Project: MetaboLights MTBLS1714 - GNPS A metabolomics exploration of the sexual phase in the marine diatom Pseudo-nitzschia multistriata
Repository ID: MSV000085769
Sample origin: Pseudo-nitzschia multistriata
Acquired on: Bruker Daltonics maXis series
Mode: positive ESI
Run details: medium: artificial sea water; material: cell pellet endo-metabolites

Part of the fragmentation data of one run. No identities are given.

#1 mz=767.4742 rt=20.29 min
767.4709 / 100
765.4547 / 20
733.6077 / 14
226.9520 / 12
184.0738 / 10
734.6105 / 7
102.0914 / 6
166.1608 / 5
90.9765 / 5

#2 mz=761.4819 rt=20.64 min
761.4808 / 100
335.2585 / 17
305.2124 / 10
91.0544 / 9
489.2455 / 7
67.0538 / 6

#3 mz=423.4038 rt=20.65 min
353.3240 / 100
354.3276 / 28
423.4015 / 12
101.0420 / 7
137.1332 / 5
67.0539 / 4
69.0697 / 4

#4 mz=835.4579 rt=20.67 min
767.4710 / 100
768.4753 / 46
769.4775 / 10

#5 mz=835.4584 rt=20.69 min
767.4691 / 100
768.4732 / 49
769.4738 / 14

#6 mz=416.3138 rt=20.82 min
416.3139 / 100
138.0914 / 10
414.3271 / 5

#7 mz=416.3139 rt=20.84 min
416.3138 / 100
138.0916 / 9
110.0967 / 5

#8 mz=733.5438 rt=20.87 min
733.5441 / 100
393.2984 / 38
394.3006 / 6
226.9514 / 6

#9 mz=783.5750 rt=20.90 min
393.2980 / 100
413.2664 / 46
394.3013 / 23
414.2697 / 12
395.3050 / 4

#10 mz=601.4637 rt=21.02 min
601.4643 / 100
599.4271 / 12
289.1784 / 1

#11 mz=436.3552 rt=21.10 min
436.3551 / 100
200.1646 / 3

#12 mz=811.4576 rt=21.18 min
743.4702 / 100
744.4736 / 52
745.4762 / 13

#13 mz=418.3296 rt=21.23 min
418.3288 / 100
140.1070 / 22
141.1110 / 2

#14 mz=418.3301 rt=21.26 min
418.3299 / 100
140.1071 / 24
69.0699 / 3
141.1102 / 2

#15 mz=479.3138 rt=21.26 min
432.3004 / 100
391.2246 / 31
433.3035 / 28
392.2297 / 13
381.2047 / 8
417.2758 / 6

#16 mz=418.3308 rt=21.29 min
418.3303 / 100
140.1078 / 26

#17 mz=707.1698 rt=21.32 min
707.1689 / 100
427.1118 / 9

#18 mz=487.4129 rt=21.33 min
487.4126 / 100
485.3962 / 11
485.3606 / 9

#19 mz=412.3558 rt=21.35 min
412.3556 / 100
109.1012 / 3

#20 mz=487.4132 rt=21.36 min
487.4126 / 100
485.3966 / 9
485.3614 / 9

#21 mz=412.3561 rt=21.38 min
412.3557 / 100

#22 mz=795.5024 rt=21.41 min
795.5018 / 100
793.4821 / 3
79.0543 / 3

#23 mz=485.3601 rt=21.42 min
485.3602 / 100
208.0583 / 43

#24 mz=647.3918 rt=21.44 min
647.3926 / 100
164.9203 / 9
232.9086 / 9
645.5040 / 5

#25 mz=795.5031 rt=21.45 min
795.5029 / 100
491.2609 / 2
493.2773 / 2
85.0284 / 1
93.0696 / 1
91.0540 / 1
517.2792 / 1
73.0282 / 1
81.0702 / 1
441.2985 / 1
69.0335 / 1

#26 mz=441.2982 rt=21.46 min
441.2980 / 100
315.1565 / 10

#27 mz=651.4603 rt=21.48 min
651.4598 / 100
341.2095 / 14
397.2363 / 3
342.2132 / 2
311.2579 / 2
649.4464 / 1
323.1984 / 1
398.2375 / 1
67.0543 / 1

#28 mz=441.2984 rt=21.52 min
441.2981 / 100
315.1581 / 13

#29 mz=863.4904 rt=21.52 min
795.5023 / 100
796.5059 / 47
797.5093 / 13
181.0262 / 9

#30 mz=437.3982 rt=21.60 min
437.3970 / 100
435.3454 / 4
137.0587 / 4

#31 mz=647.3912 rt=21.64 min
647.3914 / 100
579.4031 / 3

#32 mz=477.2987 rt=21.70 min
389.2092 / 100
390.2123 / 26

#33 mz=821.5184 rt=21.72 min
821.5199 / 100
381.3353 / 10
519.2928 / 5

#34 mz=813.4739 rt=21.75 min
745.4864 / 100
746.4902 / 40
747.4931 / 11
381.3351 / 4

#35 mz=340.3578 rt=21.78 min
340.3576 / 100
130.1600 / 3

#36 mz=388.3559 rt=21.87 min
388.3557 / 100
386.2965 / 3

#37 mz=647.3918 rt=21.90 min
389.2087 / 100
209.0788 / 77
107.0470 / 60
166.0601 / 34
390.2134 / 28
225.1109 / 14
165.0887 / 11
532.2794 / 8
210.0826 / 5

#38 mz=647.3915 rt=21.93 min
209.0789 / 100
107.0469 / 92
389.2096 / 63
166.0604 / 50
225.1097 / 17
390.2131 / 16
165.0895 / 15
210.0823 / 12
123.0420 / 5
167.0656 / 5
532.2842 / 5

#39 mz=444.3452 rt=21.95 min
444.3445 / 100
138.0912 / 8
110.0962 / 4

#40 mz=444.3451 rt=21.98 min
444.3449 / 100
138.0923 / 7
168.1389 / 7
110.0967 / 4

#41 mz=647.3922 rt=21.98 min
389.2093 / 100
209.0789 / 76
107.0470 / 53
166.0605 / 35
390.2129 / 25
225.1102 / 12
532.2813 / 9
165.0886 / 7
210.0821 / 5

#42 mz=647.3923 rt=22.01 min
389.2092 / 100
209.0790 / 54
107.0471 / 46
390.2134 / 29
166.0605 / 20
349.1267 / 11
532.2797 / 9
225.1105 / 8
165.0894 / 6
210.0822 / 6
391.2157 / 5

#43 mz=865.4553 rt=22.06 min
865.4551 / 100
797.5168 / 10
181.0265 / 7
798.5184 / 3
797.4471 / 3

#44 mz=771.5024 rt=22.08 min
771.5031 / 100
489.2452 / 3
226.9514 / 2
91.0550 / 2
469.2782 / 2
523.3242 / 2
90.9769 / 2
97.0288 / 2
79.0546 / 1
93.0706 / 1
61.0290 / 1
85.0286 / 1
73.0283 / 1

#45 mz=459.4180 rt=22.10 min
459.4178 / 100
457.4015 / 15
457.3504 / 8

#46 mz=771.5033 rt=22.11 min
771.5024 / 100
226.9519 / 3
90.9774 / 2
85.0283 / 2
469.2793 / 2
97.0287 / 2
489.2462 / 2
362.9286 / 2

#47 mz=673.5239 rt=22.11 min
673.5231 / 100
124.0872 / 15
265.9637 / 7
122.0967 / 6
123.0917 / 5

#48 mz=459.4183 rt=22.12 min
459.4175 / 100
457.4020 / 10
457.3501 / 6
160.0498 / 3

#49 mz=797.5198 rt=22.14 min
797.5168 / 100
495.2923 / 4
85.0283 / 2
543.2922 / 2
496.2961 / 2
97.0290 / 1
69.0336 / 1
79.0546 / 1
733.4866 / 1

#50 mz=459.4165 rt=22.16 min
459.4172 / 100
160.0497 / 13
457.4020 / 12
457.3497 / 9

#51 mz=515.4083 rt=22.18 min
193.1205 / 100
237.1102 / 32
194.1237 / 11
515.4072 / 5
238.1140 / 4

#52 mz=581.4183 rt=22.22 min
581.4182 / 100
237.1098 / 10
193.1204 / 7
327.1940 / 5
515.4088 / 4

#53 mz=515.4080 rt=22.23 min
193.1205 / 100
237.1105 / 31
194.1239 / 11

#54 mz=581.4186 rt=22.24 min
581.4185 / 100
193.1209 / 8
237.1107 / 5
327.1938 / 5

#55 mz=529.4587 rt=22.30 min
529.4596 / 100
527.4436 / 12
293.1269 / 11

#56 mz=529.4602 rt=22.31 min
529.4599 / 100
293.1269 / 13
527.4429 / 9

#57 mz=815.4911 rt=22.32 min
747.5021 / 100
748.5067 / 42
749.5085 / 10

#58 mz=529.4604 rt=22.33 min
529.4600 / 100
293.1265 / 20
527.4438 / 5
311.1365 / 3
294.1302 / 2
275.1164 / 2

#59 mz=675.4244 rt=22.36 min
675.4237 / 100
226.9518 / 3
265.9614 / 3

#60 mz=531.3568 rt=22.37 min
529.4597 / 100
293.1265 / 92
531.3567 / 52
294.1302 / 16
311.1370 / 11
275.1153 / 11

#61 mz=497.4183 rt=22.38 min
497.4181 / 100
226.9518 / 15
158.9643 / 5
90.9768 / 3
495.4392 / 3

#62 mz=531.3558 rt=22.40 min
529.4593 / 100
293.1266 / 83
531.3563 / 45
311.1377 / 11
275.1157 / 10
191.1046 / 10
294.1296 / 9
529.4225 / 6
253.1050 / 6

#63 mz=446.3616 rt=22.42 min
446.3614 / 100
140.1075 / 20
165.0919 / 11
444.3390 / 2
69.0699 / 1

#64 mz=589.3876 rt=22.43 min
389.2093 / 100
587.4666 / 26
587.5020 / 24
390.2132 / 22
151.0728 / 11
167.1042 / 9
474.2739 / 8
124.0876 / 6
431.3169 / 6

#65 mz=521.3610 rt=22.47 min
432.3010 / 100
391.2253 / 65
433.3034 / 29
392.2298 / 14
519.4729 / 9
519.4393 / 5

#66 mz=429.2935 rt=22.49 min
393.3171 / 100
324.2462 / 50
394.3206 / 28
226.9518 / 25
158.9647 / 18
90.9768 / 16
325.2498 / 10
165.0915 / 5

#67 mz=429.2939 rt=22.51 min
393.3173 / 100
324.2469 / 56
394.3207 / 24
226.9525 / 18
325.2516 / 16
158.9646 / 11
90.9771 / 9

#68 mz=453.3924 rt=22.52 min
453.3922 / 100
303.2722 / 12
451.4128 / 11
69.0701 / 3
304.2741 / 2
407.3115 / 2
451.3752 / 2
105.0467 / 2

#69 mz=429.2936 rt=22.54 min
393.3168 / 100
324.2465 / 54
394.3205 / 23
226.9521 / 16
158.9643 / 14
90.9769 / 13
325.2515 / 11
395.3163 / 4

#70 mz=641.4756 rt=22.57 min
641.4763 / 100
641.5146 / 5

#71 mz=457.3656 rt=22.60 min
457.3647 / 100
417.3716 / 6
455.3952 / 6
201.1262 / 5

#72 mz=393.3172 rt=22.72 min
324.2470 / 100
393.3174 / 78
325.2519 / 32
326.2436 / 7
323.2410 / 5

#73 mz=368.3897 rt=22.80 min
368.3895 / 100
368.4260 / 30

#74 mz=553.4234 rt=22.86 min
553.4229 / 100
551.3517 / 4
